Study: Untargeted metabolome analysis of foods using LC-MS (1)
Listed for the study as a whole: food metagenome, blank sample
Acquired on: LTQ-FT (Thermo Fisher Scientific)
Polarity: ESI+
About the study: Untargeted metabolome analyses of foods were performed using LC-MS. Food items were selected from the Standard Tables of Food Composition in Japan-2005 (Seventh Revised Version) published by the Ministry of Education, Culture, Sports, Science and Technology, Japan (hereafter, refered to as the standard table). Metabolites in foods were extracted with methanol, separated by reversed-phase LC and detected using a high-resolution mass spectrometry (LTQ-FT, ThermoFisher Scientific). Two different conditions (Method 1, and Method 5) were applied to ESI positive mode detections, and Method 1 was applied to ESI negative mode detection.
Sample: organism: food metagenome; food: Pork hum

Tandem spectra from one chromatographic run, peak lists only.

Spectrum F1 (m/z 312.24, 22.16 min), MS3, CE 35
100.11/6
130.17/8
201.17/9
211.47/4
223.24/3
225.23/100
226.93/4
293.95/11

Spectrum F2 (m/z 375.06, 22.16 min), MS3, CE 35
136.20/8
146.95/3
152.31/11
211.98/4
244.11/22
261.19/100
262.20/10
263.19/25
310.80/11
340.20/9
341.27/7
357.90/47
366.27/58

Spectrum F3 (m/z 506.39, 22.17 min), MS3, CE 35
185.06/2
212.02/10
222.89/3
230.24/57
231.32/5
259.25/8
280.08/3
341.64/16
342.38/5
359.25/100
370.32/13
384.30/8
402.26/5
405.37/10
435.09/4
453.43/12
462.34/14
470.59/10
471.20/2
488.57/13
489.53/8

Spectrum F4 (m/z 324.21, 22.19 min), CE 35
212.11/3
268.17/100

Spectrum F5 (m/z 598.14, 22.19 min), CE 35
326.94/3
345.70/4
348.04/15
355.37/2
444.17/55
462.12/100
463.01/10
580.51/4
581.45/2

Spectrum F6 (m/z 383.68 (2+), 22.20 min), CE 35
136.12/7
147.09/2
233.09/11
244.15/4
252.21/5
261.08/22
262.14/4
279.09/2
302.36/59
328.28/3
340.63/2
356.18/3
366.24/16
374.97/100
430.40/6
488.20/6
506.39/54
507.42/10
516.31/4
585.33/4
601.79/3
603.42/70
604.52/19
619.35/2
679.48/9

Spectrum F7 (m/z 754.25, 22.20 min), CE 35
294.88/2
332.09/3
373.37/20
384.71/3
405.45/2
423.33/7
461.11/11
520.15/14
553.20/13
589.22/40
625.44/41
701.48/5
718.35/31
719.52/27
736.14/100

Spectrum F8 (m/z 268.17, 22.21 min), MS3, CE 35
156.02/3
212.11/100
252.55/6

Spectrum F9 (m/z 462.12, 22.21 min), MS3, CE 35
136.08/4
232.14/3
309.27/5
348.23/28
444.28/100

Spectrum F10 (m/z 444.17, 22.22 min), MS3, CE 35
136.09/100
363.93/31

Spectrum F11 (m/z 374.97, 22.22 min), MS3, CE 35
259.12/27
261.25/35
261.93/6
293.11/16
301.28/20
340.82/30
344.06/24
352.16/4
366.42/100

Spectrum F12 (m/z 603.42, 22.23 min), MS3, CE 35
170.99/7
181.84/51
202.54/22
405.14/100
421.62/14
438.26/57
456.24/98
456.88/31
472.27/16
498.23/14
541.28/22
541.95/21
585.45/72

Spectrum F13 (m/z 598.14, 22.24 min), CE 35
308.92/4
327.15/14
330.21/11
348.21/5
443.77/14
444.39/24
462.16/100
463.00/14
516.79/3
531.88/6
593.33/4

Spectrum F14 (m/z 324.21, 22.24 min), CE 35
212.12/2
268.14/100

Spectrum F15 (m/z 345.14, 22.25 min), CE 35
128.96/5
143.15/3
146.86/4
149.02/3
165.09/3
182.38/7
183.01/100
184.24/3
197.30/4
203.17/6
211.02/15
213.26/11
214.45/4
227.12/4
243.31/7
245.25/4
245.96/6
285.18/5
297.22/5
298.88/13
312.40/2
322.39/11
323.33/2
327.10/11
331.61/13
336.24/11
337.59/4
339.24/13

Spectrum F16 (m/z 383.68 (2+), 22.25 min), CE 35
135.97/9
147.01/3
233.04/9
234.04/2
252.14/5
261.10/15
277.28/3
302.29/38
324.69/2
345.84/4
349.80/2
361.12/3
361.87/4
365.64/5
366.34/6
374.18/7
374.93/100
375.73/8
488.31/3
506.24/62
507.34/9
585.30/5
601.20/3
602.73/5
603.40/59
604.41/17
679.42/10
680.46/4

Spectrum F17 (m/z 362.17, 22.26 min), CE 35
129.81/7
183.02/19
205.04/7
212.86/10
223.03/6
229.20/14
249.49/7
259.47/7
272.43/5
281.03/8
284.14/5
290.33/6
297.71/11
301.96/8
304.13/27
304.76/21
309.80/8
320.95/5
326.50/10
336.21/10
342.16/6
344.13/63
344.92/100
346.58/11
350.18/16
351.29/7
353.08/70
353.82/24

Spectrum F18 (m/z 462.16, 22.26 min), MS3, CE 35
135.83/14
309.16/10
329.86/3
348.20/32
364.28/8
426.48/3
444.16/100

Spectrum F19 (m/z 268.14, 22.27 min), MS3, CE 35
212.12/100
252.13/9

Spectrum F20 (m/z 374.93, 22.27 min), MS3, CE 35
147.06/34
147.87/15
224.85/9
244.06/16
258.35/35
261.30/35
262.27/18
263.28/20
293.44/38
310.33/24
327.20/4
340.06/39
352.19/16
352.81/8
355.84/26
365.86/100
366.87/13
367.61/8

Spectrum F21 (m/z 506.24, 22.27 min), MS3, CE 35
185.20/11
194.86/3
212.08/32
230.15/94
258.07/3
259.21/24
277.09/6
306.15/23
326.98/10
341.46/18
358.36/6
359.30/100
377.26/15
391.51/16
402.16/11
405.22/13
415.07/6
488.36/45

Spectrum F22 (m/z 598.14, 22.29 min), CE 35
309.12/4
326.86/4
348.23/5
444.19/30
462.11/100
463.07/9
475.46/3

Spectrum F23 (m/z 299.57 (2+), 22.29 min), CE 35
136.95/30
212.40/3
257.24/2
347.53/3
462.14/100
463.19/3

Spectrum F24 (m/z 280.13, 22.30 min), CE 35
133.00/18
235.04/2
249.16/2
262.11/18
263.11/100

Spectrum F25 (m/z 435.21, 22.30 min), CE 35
133.74/6
148.08/8
187.07/32
203.18/5
215.07/58
221.13/100
251.74/3
254.06/3
273.15/3
277.04/3
287.18/7
287.95/5
294.97/6
302.19/33
309.04/5
313.68/6
314.28/4
320.96/3
336.74/4
347.56/4
354.60/3
399.02/25
400.15/3
404.94/8
406.29/4
417.39/66
420.88/5
426.78/16

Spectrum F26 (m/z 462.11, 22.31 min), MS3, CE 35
135.93/10
231.98/3
330.24/6
348.10/31
444.21/100

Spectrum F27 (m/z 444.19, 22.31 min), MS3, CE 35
136.09/100
150.00/6
176.82/8
309.00/59
330.14/53
348.21/11
364.20/10
426.22/8

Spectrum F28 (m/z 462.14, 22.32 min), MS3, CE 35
135.95/20
180.93/13
192.93/3
195.02/3
211.02/6
213.20/4
232.11/10
290.70/4
309.07/25
326.85/11
330.23/19
348.19/90
444.13/100

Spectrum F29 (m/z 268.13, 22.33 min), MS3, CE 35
212.02/100
252.08/5

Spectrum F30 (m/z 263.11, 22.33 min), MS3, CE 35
120.03/100
132.26/4
140.57/3
206.03/4
217.02/9
234.09/12
235.13/4

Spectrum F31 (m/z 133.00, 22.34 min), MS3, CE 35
65.73/25
87.00/100

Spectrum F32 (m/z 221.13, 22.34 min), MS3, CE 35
133.86/64
185.05/6
203.02/100

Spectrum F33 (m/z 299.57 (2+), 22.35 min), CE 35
136.93/29
281.13/3
444.11/2
462.12/100

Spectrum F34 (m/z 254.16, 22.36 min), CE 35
194.02/80
195.11/100
212.04/5
220.31/4
237.07/44
246.26/3

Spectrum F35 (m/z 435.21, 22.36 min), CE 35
133.90/2
148.03/3
187.12/20
203.04/3
215.00/50
221.04/100
254.22/3
272.50/2
273.17/3
302.14/18
313.10/3
323.02/3
331.29/2
345.31/2
353.20/2
361.83/3
369.95/4
387.49/2
399.17/9
405.11/5
408.69/4
413.95/2
417.30/46
417.98/2
426.46/14
428.57/3

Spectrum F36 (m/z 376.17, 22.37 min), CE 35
130.11/6
147.95/24
157.05/4
182.97/8
201.05/5
229.03/100
252.68/3
263.13/27
335.10/2
340.20/4
357.97/20
358.91/2

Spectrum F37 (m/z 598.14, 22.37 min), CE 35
309.08/3
348.19/7
444.17/14
445.22/9
462.17/100
463.13/38
489.82/2
493.31/5
528.93/2

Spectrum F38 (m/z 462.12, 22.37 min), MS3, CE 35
136.04/13
181.12/11
195.00/6
212.94/4
232.11/11
234.26/2
309.13/12
327.07/15
330.21/11
348.07/60
414.32/2
426.25/9
444.23/100

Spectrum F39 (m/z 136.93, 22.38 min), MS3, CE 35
110.07/90
118.82/100

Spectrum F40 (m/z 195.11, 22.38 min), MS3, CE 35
97.92/5
124.91/12
165.09/2
167.03/100

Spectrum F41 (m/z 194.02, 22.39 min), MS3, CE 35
96.90/3
166.02/100

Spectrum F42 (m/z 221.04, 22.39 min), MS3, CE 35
133.93/61
157.11/7
185.06/5
203.04/100

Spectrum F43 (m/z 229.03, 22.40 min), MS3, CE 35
183.19/49
200.98/100

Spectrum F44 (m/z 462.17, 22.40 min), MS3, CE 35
135.94/9
232.00/9
309.05/5
330.11/10
348.08/58
444.18/100

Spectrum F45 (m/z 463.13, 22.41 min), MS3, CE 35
135.85/14
137.04/10
233.07/3
309.10/9
331.00/4
349.22/62
445.24/100

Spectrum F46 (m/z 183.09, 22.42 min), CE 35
128.93/11
141.92/7
146.81/46
164.99/100

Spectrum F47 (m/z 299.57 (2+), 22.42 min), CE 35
136.90/34
281.14/3
462.17/100
463.42/3

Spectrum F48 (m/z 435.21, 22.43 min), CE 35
133.86/3
187.18/10
192.38/4
203.18/9
206.91/2
215.08/55
221.07/100
265.19/4
273.15/9
302.14/15
336.74/5
337.36/4
354.18/4
362.04/2
381.16/5
388.39/4
399.13/30
405.35/2
417.19/41
425.47/4
426.30/24

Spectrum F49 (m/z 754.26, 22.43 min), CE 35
295.19/5
406.17/8
538.15/12
552.94/5
571.27/2
589.16/39
625.29/48
718.10/31
719.53/21
735.89/100
736.54/30

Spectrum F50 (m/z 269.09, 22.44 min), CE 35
136.95/100
187.90/17
213.15/7
223.23/8
251.11/33
260.66/12

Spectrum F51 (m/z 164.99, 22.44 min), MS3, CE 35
86.88/3
123.12/2
128.96/28
146.89/100
